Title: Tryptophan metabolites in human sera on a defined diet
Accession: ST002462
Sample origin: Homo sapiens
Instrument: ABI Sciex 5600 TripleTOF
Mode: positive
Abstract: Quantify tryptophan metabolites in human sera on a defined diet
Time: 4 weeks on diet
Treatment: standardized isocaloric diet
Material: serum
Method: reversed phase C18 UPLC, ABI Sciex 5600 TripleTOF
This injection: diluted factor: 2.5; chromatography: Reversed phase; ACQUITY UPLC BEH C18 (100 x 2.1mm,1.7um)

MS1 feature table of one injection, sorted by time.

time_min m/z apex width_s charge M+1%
14.38 494.907 1.4e3 11 2 66
14.41 481.409 1.1e4 11 - -
14.41 438.353 9.9e3 9 1 23
14.41 280.689 1.2e3 11 - -
14.45 284.328 1.2e5 16 1 26
14.45 482.422 3.6e4 7 1 26
14.45 299.314 4.1e3 14 1 17
14.45 339.342 1.9e3 18 - -
14.45 283.433 1.5e3 14 - -
14.45 371.235 1.4e3 14 - -
14.45 353.221 1.3e3 14 - -
14.49 475.368 1.7e3 23 2 53
14.49 473.353 1.5e3 14 - -
14.49 499.392 1.1e3 9 - -
14.53 280.297 1.6e4 11 1 26
14.53 308.332 1.2e4 9 1 23
14.53 348.331 9.1e3 9 1 22
14.53 301.178 8.0e3 9 1 21
14.53 263.268 2.9e3 23 1 24
14.53 291.304 1.3e3 14 1 26
14.53 287.235 1.2e3 9 - -
14.53 279.192 1.2e3 25 - -
14.57 320.295 3.6e4 11 1 22
14.57 449.347 5.4e3 18 1 32
14.57 489.346 5.2e3 16 - -
14.57 283.276 2.5e3 12 1 11
14.57 453.351 2.0e3 14 1 20
14.57 443.241 1.8e3 9 1 21
14.57 297.278 1.6e3 7 - -
14.57 495.359 1.1e3 9 - -
14.61 413.319 1.1e4 30 1 29
14.61 257.277 5.5e3 14 1 19
14.61 364.328 5.3e3 12 - -
14.61 395.273 3.2e3 18 1 24
14.61 255.261 1.5e3 7 - -
14.61 252.262 1.2e3 16 1 18
14.61 411.147 1.1e3 7 - -
14.61 354.238 1.1e3 11 1 29
14.61 441.353 1.1e3 34 - -
14.61 239.264 1.0e3 11 - -
14.64 465.342 1.8e4 9 1 27
14.64 425.344 1.1e4 9 1 25
14.64 480.327 5.4e3 9 - -
14.64 389.317 2.8e3 23 1 25
14.64 460.385 2.4e3 11 1 44
14.64 408.334 1.6e3 21 - -
14.68 346.314 5.0e3 21 1 28
14.68 468.366 1.5e3 9 - -
14.72 464.373 7.4e3 9 - -
14.72 352.289 5.8e3 9 1 27
14.72 467.359 2.4e3 16 - -
14.72 485.375 2.4e3 11 - -
14.72 431.335 2.2e3 9 - -
14.72 490.349 2.0e3 18 - -
14.72 214.205 1.7e3 7 - -
14.72 325.333 1.3e3 21 - -
14.72 447.370 1.2e3 7 - -
14.76 407.331 5.8e3 18 - -
14.84 479.323 2.3e4 7 1 31
14.84 457.339 1.1e4 7 1 27
14.84 324.329 4.9e3 21 - -
14.84 474.368 3.0e3 7 - -
14.84 385.356 1.1e3 14 1 30
14.87 228.258 1.4e4 7 - -
14.91 214.204 8.6e3 9 - -
14.91 212.188 2.4e3 12 - -
14.91 407.292 2.0e3 23 - -
14.91 251.230 1.5e3 18 1 22
14.99 352.290 2.4e4 9 1 21
14.99 194.136 4.5e3 7 - -
14.99 306.278 3.2e3 11 - -
14.99 155.122 2.7e3 11 - -
14.99 451.222 2.6e3 14 1 23
14.99 375.369 2.3e3 11 1 26
14.99 60.048 2.3e3 48 - -
14.99 200.186 2.1e3 14 - -
14.99 122.108 1.7e3 41 - -
14.99 482.378 1.7e3 7 2 54
14.99 109.111 1.6e3 9 - -
14.99 68.016 1.2e3 48 - -
14.99 163.129 1.2e3 14 - -
15.03 346.315 3.9e3 9 - -
15.07 401.341 8.5e3 9 1 26
15.07 463.399 1.3e3 14 - -
15.07 239.265 1.1e3 9 - -
15.10 482.384 4.5e3 7 - -
15.10 491.361 1.2e3 9 1 26
15.18 493.340 1.6e4 7 1 45
15.18 471.356 8.7e3 9 1 36
15.18 323.259 1.6e3 11 - -
15.22 54.012 1.4e4 9 - -
15.22 278.281 3.2e3 16 1 23
15.22 328.232 2.1e3 16 - -
15.22 155.122 2.0e3 7 - -
15.22 109.111 1.4e3 7 - -
15.26 254.278 3.9e4 9 1 23
15.26 352.290 1.2e4 11 - -
15.26 441.341 7.0e3 14 - -
15.26 401.341 6.1e3 9 - -
15.26 194.136 4.7e3 7 - -
